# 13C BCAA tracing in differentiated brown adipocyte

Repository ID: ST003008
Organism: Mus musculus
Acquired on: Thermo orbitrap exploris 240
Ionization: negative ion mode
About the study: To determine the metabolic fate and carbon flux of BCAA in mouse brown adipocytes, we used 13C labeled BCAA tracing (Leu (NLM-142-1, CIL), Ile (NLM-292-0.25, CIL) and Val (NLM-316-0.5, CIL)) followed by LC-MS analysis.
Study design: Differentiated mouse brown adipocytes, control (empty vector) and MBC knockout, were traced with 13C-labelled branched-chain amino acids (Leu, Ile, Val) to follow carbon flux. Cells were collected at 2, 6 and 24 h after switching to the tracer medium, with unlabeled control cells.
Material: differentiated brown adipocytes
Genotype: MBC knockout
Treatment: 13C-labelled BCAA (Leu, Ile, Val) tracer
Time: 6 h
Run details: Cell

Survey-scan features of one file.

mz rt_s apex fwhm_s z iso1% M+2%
371.0421 410 6.6e4 8 - - -
189.0129 411 6.0e5 3 - - -
278.0006 411 3.5e5 5 - - -
186.0384 411 3.2e5 4 - - -
231.0599 411 2.3e5 3 - - -
203.0285 411 1.3e5 13 - - -
245.0756 411 9.9e4 6 - - -
280.1039 411 8.8e4 5 - - -
268.0416 411 7.1e4 3 - - -
182.9968 413 3.7e5 3 - - -
131.0462 413 1.7e5 5 - - -
145.0507 414 2.5e5 4 - - -
102.0278 414 9.3e5 5 - - -
103.0311 414 5.2e5 4 - - -
295.0429 414 2.5e5 4 - - -
205.0094 414 1.0e5 5 1 20 -
146.9935 414 1.0e5 4 - - -
139.0377 414 1.0e5 5 - - -
317.0248 414 7.0e4 5 - - -
443.1405 414 6.5e4 4 - - -
117.0194 415 8.3e5 7 - - -
119.0258 415 1.1e5 7 - - -
214.0486 415 7.8e4 3 - - -
243.0623 415 6.7e4 4 - - -
120.0294 417 1.4e5 5 1 13 -
143.9915 417 1.2e5 13 - - -
410.9870 417 8.6e4 16 - - -
99.0087 417 7.4e4 6 - - -
119.0261 418 6.3e5 4 - - -
118.0227 418 4.5e5 5 - - -
131.0350 418 2.2e5 4 - - -
200.0541 418 1.1e5 14 - - -
324.0509 419 1.2e5 3 - - -
242.0800 419 4.6e5 4 - - -
253.0095 419 3.3e5 4 - - -
398.1192 419 2.3e5 4 - - -
133.0143 419 1.7e5 18 - - -
400.0987 419 1.2e5 4 - - -
420.1015 419 9.4e4 4 - - -
171.0064 419 9.0e4 4 - - -
338.0989 419 8.4e4 3 - - -
302.1012 419 7.5e4 4 - - -
504.0841 419 6.8e4 3 - - -
193.0354 420 6.8e5 5 1 6 -
330.0768 420 3.1e5 3 1 17 -
188.0564 420 2.2e5 4 - - -
480.1228 420 1.1e5 4 - - -
317.0021 420 6.7e4 3 - - -
232.9791 421 1.2e5 8 - - -
173.9574 421 8.3e4 16 1 17 -
235.9536 422 3.6e5 14 - - -
313.9311 422 1.3e5 4 1 20 -
236.9530 422 8.6e4 31 - - -
232.9247 422 7.3e4 13 - - -
180.0587 423 2.0e5 4 - - -
318.0766 424 9.2e5 3 - - -
150.0400 424 2.0e5 3 - - -
506.1362 424 1.4e5 3 - - -
349.0747 424 1.1e5 3 - - -
103.0401 424 8.5e4 10 - - -
119.0350 424 4.8e5 18 - - -
200.0330 424 4.5e5 4 - - -
246.9813 424 4.3e5 7 - - -
345.0150 424 2.8e5 5 - - -
328.9845 424 2.4e5 7 - - -
404.1043 424 2.4e5 10 - - -
135.9806 424 1.8e5 7 - - -
173.0932 424 1.7e5 3 - - -
131.0462 424 1.5e5 4 - - -
165.0404 424 1.4e5 5 - - -
286.9739 424 1.2e5 6 - - -
258.9824 424 1.1e5 5 - - -
85.0294 424 1.0e5 6 - - -
217.9835 424 9.3e4 3 - - -
320.9971 424 8.5e4 3 - - -
447.0348 424 7.9e4 4 - - -
368.9763 424 7.9e4 6 - - -
423.1117 424 7.5e4 4 - - -
78.9586 424 7.3e4 5 - - -
100.9880 424 6.8e4 5 - - -
222.0620 425 1.0e6 3 - - -
284.0988 425 1.0e6 4 1 8 -
195.0510 425 9.2e5 4 1 12 -
547.1686 425 9.1e5 3 1 20 -
223.0200 425 9.0e5 3 1 7 -
325.1255 425 8.2e5 4 1 22 17
217.0030 425 7.8e5 7 1 6 -
283.0298 425 7.7e5 5 - - -
341.1084 425 5.0e5 3 - - -
133.0143 425 4.2e5 3 - - -
261.0592 425 4.2e5 3 - - -
305.0232 425 3.8e5 5 1 16 -
191.0197 425 3.2e5 7 - - -
343.0616 425 3.2e5 3 - - -
263.0125 425 2.9e5 7 - - -
156.9908 425 2.8e5 6 - - -
236.0775 425 2.8e5 4 - - -
203.0743 425 2.7e5 4 - - -
334.1258 425 2.6e5 4 - - -
159.0299 425 2.5e5 3 - - -
321.0803 425 2.4e5 3 - - -
115.0037 425 2.3e5 4 - - -
401.1299 425 2.3e5 3 - - -
387.0258 425 2.2e5 5 - - -
365.0316 425 2.2e5 4 - - -
114.0197 425 2.2e5 4 - - -
203.0859 425 2.2e5 4 - - -
299.0064 425 2.1e5 5 - - -
177.0404 425 2.0e5 4 - - -
325.0770 425 2.0e5 3 - - -
463.0930 425 2.0e5 4 - - -
99.0087 425 1.9e5 3 - - -
282.0334 425 1.8e5 5 - - -
163.0248 425 1.7e5 4 - - -
204.9706 425 1.7e5 18 - - -
365.0894 425 1.6e5 4 - - -
293.1760 425 1.6e5 10 - - -
205.0525 425 1.4e5 3 - - -
344.1016 425 1.3e5 3 - - -
377.0851 425 1.3e5 4 - - -
381.0089 425 1.3e5 7 - - -
324.0509 425 1.3e5 3 - - -
125.0245 425 1.2e5 3 - - -
184.0285 425 1.2e5 5 - - -
331.0448 425 1.0e5 6 - - -
116.0354 425 1.0e5 3 - - -
305.9590 425 1.0e5 4 - - -
166.9837 425 1.0e5 11 - - -
221.0123 425 9.6e4 3 - - -
203.9679 425 9.5e4 4 - - -
266.0883 425 9.2e4 3 - - -
473.2392 425 9.1e4 3 - - -
175.0248 425 9.0e4 4 - - -
85.9996 425 8.7e4 131 - - -
175.0612 425 8.6e4 8 - - -
201.0709 425 7.9e4 4 - - -
220.9446 425 6.9e4 11 - - -
237.0619 425 6.6e4 3 - - -
303.9974 425 6.6e4 7 - - -
491.0146 425 6.3e4 6 - - -
269.0879 426 1.7e5 3 - - -
158.0095 426 1.7e5 4 - - -
203.0874 426 1.3e5 5 - - -
199.0014 426 1.2e5 4 - - -
130.0510 426 1.0e5 3 - - -
260.9804 426 9.5e4 6 - - -
333.1306 426 7.3e4 3 - - -
337.0525 426 7.2e4 7 - - -
380.0587 426 6.4e4 8 - - -
155.0018 427 9.0e5 11 - - -
231.0622 427 4.7e5 3 - - -
278.9815 427 4.1e5 5 - - -
326.1097 427 2.4e5 4 - - -
784.1500 427 2.2e5 2 - - -
332.0341 427 1.5e5 2 - - -
190.9486 427 7.1e4 211 - - -
96.9697 427 6.9e4 67 - - -
168.0278 428 6.5e5 5 1 12 -
228.0490 428 4.4e5 5 - - -
250.0310 428 3.8e5 5 - - -
416.1406 428 2.6e5 3 - - -
361.0066 428 1.8e5 4 - - -
335.0795 428 7.3e4 5 - - -
337.0632 429 9.6e5 3 1 24 -
133.0143 429 9.3e5 3 - - -
261.0729 429 8.7e5 3 - - -
562.0921 429 8.0e5 3 1 25 16
181.9860 429 6.0e5 4 1 9 -
194.9059 429 4.8e5 5 - - -
136.9646 429 4.1e5 8 - - -
339.0691 429 3.8e5 3 - - -
245.9712 429 3.3e5 3 - - -
103.0594 429 3.3e5 3 - - -
359.0442 429 2.9e5 3 1 26 -
231.0235 429 2.2e5 4 - - -
150.0593 429 2.1e5 3 - - -
320.0112 429 2.0e5 3 - - -
336.0510 429 1.8e5 4 - - -
183.9707 429 1.7e5 3 - - -
361.0509 429 1.3e5 3 - - -
353.0363 429 1.2e5 3 - - -
98.0247 429 1.2e5 8 - - -
230.0558 429 7.2e4 4 - - -
104.0628 429 6.8e4 3 - - -
475.1116 430 6.0e5 3 1 20 26
497.0935 430 6.0e5 4 1 27 -
367.0560 430 5.2e5 3 - - -
305.0451 430 2.8e5 5 1 17 -
451.1139 430 2.7e5 3 - - -
160.0251 430 2.2e5 6 - - -
499.1002 430 1.8e5 3 - - -
519.0755 430 1.7e5 4 - - -
331.0721 430 1.4e5 8 - - -
442.0326 430 9.7e4 3 - - -
286.0504 430 9.6e4 3 - - -
320.0559 430 8.8e4 3 - - -
270.0733 430 8.4e4 4 - - -
195.9058 430 7.7e4 4 - - -
307.1148 430 7.5e4 3 - - -
135.0452 430 6.9e4 30 - - -
613.1606 430 1.0e6 3 1 23 17
635.1427 430 8.9e5 4 1 30 14
134.0175 430 6.4e5 3 - - -
207.0510 430 4.1e5 3 - - -
657.1248 430 3.8e5 4 1 27 24
321.0876 430 2.0e5 6 - - -
307.0748 430 1.8e5 4 - - -
123.9021 430 1.7e5 6 - - -
309.0400 430 1.6e5 3 - - -
406.0015 430 1.3e5 3 - - -
258.0732 430 1.2e5 3 - - -
272.0889 430 1.2e5 3 - - -
136.0237 430 1.2e5 3 - - -
114.9363 430 1.1e5 9 - - -
235.9536 430 1.1e5 8 - - -
310.0790 430 9.8e4 3 - - -
513.0678 430 8.2e4 3 - - -
611.1452 430 7.5e4 3 - - -
489.0706 430 7.1e4 5 - - -
125.9004 430 6.7e4 5 - - -
116.9345 430 6.5e4 6 - - -
350.0399 431 2.6e5 3 - - -
410.0612 431 2.2e5 3 - - -
679.1064 431 1.6e5 4 - - -
74.0247 431 1.4e5 3 - - -
344.0319 431 1.3e5 4 - - -
391.0538 431 7.8e4 4 - - -
404.0442 431 6.4e4 4 - - -
438.0822 432 1.9e5 6 1 24 14
72.9931 432 1.7e5 16 - - -
233.0475 432 1.7e5 5 - - -
133.0090 432 1.7e5 5 - - -
279.0350 432 1.5e5 7 - - -
71.0138 433 3.7e5 3 - - -
483.0778 433 2.7e5 4 - - -
461.0958 433 2.6e5 4 1 21 -
462.0799 433 2.4e5 3 - - -
570.0761 433 1.5e5 3 - - -
484.0619 433 1.2e5 4 1 42 -
301.0655 433 1.1e5 5 - - -
505.0598 433 7.2e4 6 - - -
274.0254 434 9.6e5 3 1 11 65
289.0179 434 5.9e5 4 1 15 -
235.9916 434 3.9e5 8 1 6 29
121.0885 434 3.7e5 8 - - -
313.9691 434 3.6e5 5 - - -
443.0529 434 2.7e5 3 1 16 -
386.9688 434 2.2e5 3 - - -
331.9479 434 2.0e5 4 1 11 -
310.0158 434 2.0e5 5 - - -
278.0319 434 1.7e5 3 - - -
465.0347 434 1.2e5 4 - - -
331.9978 434 1.2e5 4 - - -
267.0359 434 9.0e4 4 - - -
215.0173 434 8.6e4 8 - - -
444.0370 434 8.3e4 3 - - -
325.0056 434 8.0e4 7 1 34 -
638.0977 434 7.4e4 3 - - -
312.0018 434 7.3e4 12 - - -
392.9423 434 7.0e4 4 - - -
321.0637 434 6.7e4 5 - - -
112.9856 435 8.2e5 12 - - -
442.0690 435 4.8e5 4 - - -
88.0404 435 4.0e5 27 1 7 -
154.0122 435 2.6e5 11 - - -
464.0510 435 1.4e5 5 1 21 -
303.0237 435 1.4e5 4 - - -
619.0703 435 1.3e5 4 - - -
315.9647 435 1.1e5 4 - - -
327.0019 435 1.1e5 7 - - -
335.0669 435 7.8e4 3 - - -
231.9556 435 7.7e4 5 - - -
641.0525 435 7.6e4 4 - - -
357.0117 435 7.6e4 6 - - -
304.0078 435 7.6e4 3 - - -
597.0889 435 7.0e4 3 - - -
372.0269 435 6.8e4 5 - - -
486.0329 435 6.6e4 6 - - -
458.0428 435 6.3e4 4 - - -
119.0350 436 4.6e5 8 - - -
309.0318 436 4.6e5 6 1 19 9
331.0137 436 2.6e5 7 1 19 -
232.9395 436 1.5e5 8 - - -
229.9983 436 6.5e4 10 - - -
133.0333 436 5.0e5 10 1 13 28
133.0182 436 4.2e5 6 - - -
214.0333 436 3.9e5 11 - - -
251.9892 436 1.1e5 14 - - -
247.9711 436 8.7e4 14 - - -
236.0153 437 5.8e5 13 1 10 3
135.0185 437 4.1e5 7 - - -
217.0078 437 4.0e5 10 1 9 -
217.9918 437 2.2e5 14 - - -
203.0310 437 1.2e5 3 - - -
74.0247 437 1.1e5 143 - - -
318.0185 438 2.1e5 12 1 13 -
413.0164 438 6.3e4 10 - - -
273.0382 439 6.9e5 3 1 6 -
412.0683 439 3.1e5 4 2 31 -
486.0432 439 1.2e5 4 - - -
825.1450 439 8.1e4 3 - - -
355.0406 439 6.9e4 3 - - -
400.0211 440 6.5e4 11 - - -
121.0885 442 2.7e5 43 - - -
272.0542 442 2.5e5 4 - - -
386.0330 442 2.0e5 3 - - -
226.9963 442 1.4e5 7 - - -
198.0173 442 1.1e5 4 - - -
71.0138 442 1.1e5 12 - - -
408.0149 442 6.9e4 3 - - -
294.0362 442 6.8e4 3 - - -
542.0809 444 2.2e5 4 - - -
223.0200 444 2.1e5 22 1 7 -
181.0094 444 8.8e4 21 - - -
564.0629 444 7.1e4 4 - - -
305.0232 445 1.0e5 19 - - -
146.9660 445 2.1e5 17 - - -
534.0971 445 2.1e5 3 - - -
258.0385 446 1.6e5 4 - - -
258.0467 446 9.6e4 13 - - -
175.0360 447 6.3e5 3 - - -
308.0560 447 2.5e5 3 - - -
240.8708 447 1.8e5 12 - - -
234.8722 447 1.2e5 12 - - -
272.0889 447 9.4e4 5 - - -
239.8715 447 7.4e4 11 - - -
343.0688 448 7.6e5 4 1 14 8
112.9856 448 6.7e5 16 - - -
425.0722 448 1.6e5 4 - - -
365.0509 448 1.3e5 4 - - -
238.8701 448 1.3e5 12 - - -
237.8712 448 1.2e5 12 - - -
236.8705 448 7.0e4 12 - - -
507.0756 448 6.3e4 4 - - -
374.0659 449 2.7e5 3 - - -
356.8811 449 6.9e4 6 - - -
353.0768 450 6.1e5 3 1 10 8
304.1152 450 1.6e5 4 - - -
375.0588 450 1.5e5 4 - - -
399.0460 450 1.1e5 3 - - -
236.9531 450 1.4e5 17 - - -
403.5554 450 9.3e4 4 2 28 -
243.0987 450 7.7e4 3 - - -
320.0560 450 6.6e4 10 - - -
110.9853 451 5.2e5 7 - - -
78.9590 451 1.9e5 12 - - -
192.9883 451 1.4e5 7 - - -
274.9916 451 7.6e4 7 - - -
242.8728 451 7.5e4 12 - - -
194.9059 452 9.4e5 17 - - -
482.1450 452 2.2e5 3 1 27 -
504.1265 452 7.6e4 4 - - -
235.9536 453 8.4e5 17 - - -
116.9286 453 2.2e5 21 - - -
278.0006 453 2.2e5 14 - - -
154.0622 453 2.0e5 20 1 10 -
440.1323 453 1.7e5 3 - - -
246.9812 453 1.3e5 20 - - -
232.9791 453 1.3e5 18 - - -
196.9943 453 9.0e4 16 - - -
173.9575 453 7.9e4 17 - - -
232.9247 453 7.3e4 7 - - -
516.0540 453 6.7e4 6 - - -
307.1148 453 6.4e4 4 - - -
219.5626 453 6.3e4 3 - - -
172.9579 454 7.7e5 16 - - -
313.9311 454 3.3e5 14 1 20 11
179.0381 454 1.4e5 33 - - -
208.9346 454 1.3e5 14 - - -
225.0994 454 1.1e5 4 - - -
154.9474 454 1.0e5 17 - - -
263.0126 454 8.8e4 19 - - -
299.0063 455 9.3e4 20 - - -
143.9914 455 6.7e4 17 - - -
88.9880 455 5.3e5 17 - - -
188.0200 455 9.2e4 3 - - -
236.9880 456 6.2e5 3 1 6 -
111.0088 456 3.6e5 5 - - -
85.0295 456 3.5e5 5 - - -
537.0969 456 3.3e5 3 - - -
130.0227 456 3.2e5 5 - - -
272.8833 456 2.6e5 17 - - -
428.0588 456 1.8e5 3 - - -
288.9498 456 1.7e5 17 - - -
356.8812 456 9.7e4 2 - - -
282.9484 456 7.4e4 7 - - -
313.9691 456 7.3e4 3 - - -
354.8804 456 7.3e4 3 - - -
112.0122 456 6.7e4 5 - - -
86.0328 456 6.7e4 5 - - -
353.8816 456 6.4e4 3 - - -
444.0231 457 6.4e5 5 1 11 -
563.1238 457 5.9e5 3 1 26 -
635.0644 457 2.6e5 2 - - -
200.9452 457 2.6e5 3 - - -
238.8915 457 2.2e5 5 - - -
661.0914 457 2.0e5 2 - - -
429.0579 457 1.9e5 3 - - -
310.8550 457 1.4e5 10 - - -
466.0051 457 1.2e5 3 - - -
